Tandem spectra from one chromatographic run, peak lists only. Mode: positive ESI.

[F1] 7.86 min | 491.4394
491.441 (100), 489.425 (68), 489.355 (6), 489.246 (6), 489.217 (5), 251.108 (5)

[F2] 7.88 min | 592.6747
592.674 (100), 590.664 (3), 590.474 (1), 589.494 (1), 589.401 (1), 576.644 (1), 340.383 (1), 340.350 (1), 338.371 (1), 312.316 (1)

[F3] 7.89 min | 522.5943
522.595 (100), 520.298 (1), 519.491 (1), 519.439 (2), 300.314 (2), 296.316 (3), 270.303 (1), 268.286 (3), 237.098 (1), 194.172 (2)

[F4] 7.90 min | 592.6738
592.674 (100), 590.664 (3), 590.486 (2), 590.447 (1), 338.365 (1), 312.314 (1), 311.284 (1), 284.320 (2), 283.251 (1), 179.048 (1)

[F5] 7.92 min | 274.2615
274.261 (100), 257.254 (6), 256.250 (23), 230.120 (7), 106.059 (6), 102.062 (12)

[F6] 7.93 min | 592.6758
592.674 (100), 590.652 (2), 590.476 (1), 590.425 (1), 589.480 (1), 352.387 (1), 340.385 (1), 340.354 (1), 284.279 (1), 282.303 (2)

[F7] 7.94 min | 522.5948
522.595 (100), 520.469 (1), 296.322 (3), 283.251 (1), 272.290 (1), 270.303 (4), 268.285 (3), 258.268 (1), 223.077 (1), 135.091 (1)

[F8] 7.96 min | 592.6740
592.674 (100), 590.488 (1), 589.545 (1), 589.494 (2), 352.381 (1), 338.374 (1), 312.312 (1), 311.290 (1), 284.323 (1), 284.283 (1)

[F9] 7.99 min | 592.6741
592.674 (100), 590.661 (1), 590.478 (1), 590.421 (1), 589.486 (1), 589.443 (1), 340.386 (1), 312.318 (1), 296.320 (1), 282.299 (1)

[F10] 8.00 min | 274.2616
274.262 (100), 256.248 (14), 254.234 (11), 106.057 (10), 102.063 (8), 86.030 (4)

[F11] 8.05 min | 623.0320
623.031 (100), 558.015 (27), 540.004 (88), 477.984 (26), 475.990 (17), 455.983 (15), 415.967 (11), 413.970 (13), 393.964 (16), 331.945 (10)

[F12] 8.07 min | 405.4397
403.227 (9), 389.225 (5), 125.108 (14), 111.089 (45), 97.072 (100), 85.071 (6), 84.057 (8), 83.055 (47), 71.053 (18), 69.036 (30)

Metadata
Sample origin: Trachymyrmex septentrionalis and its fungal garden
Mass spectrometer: impact HD
Latitude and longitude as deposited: 39.78 N, 74.63 W
Material: fungus garden
Extract: dichloromethane:methanol 2:1
Chamber: top
Title: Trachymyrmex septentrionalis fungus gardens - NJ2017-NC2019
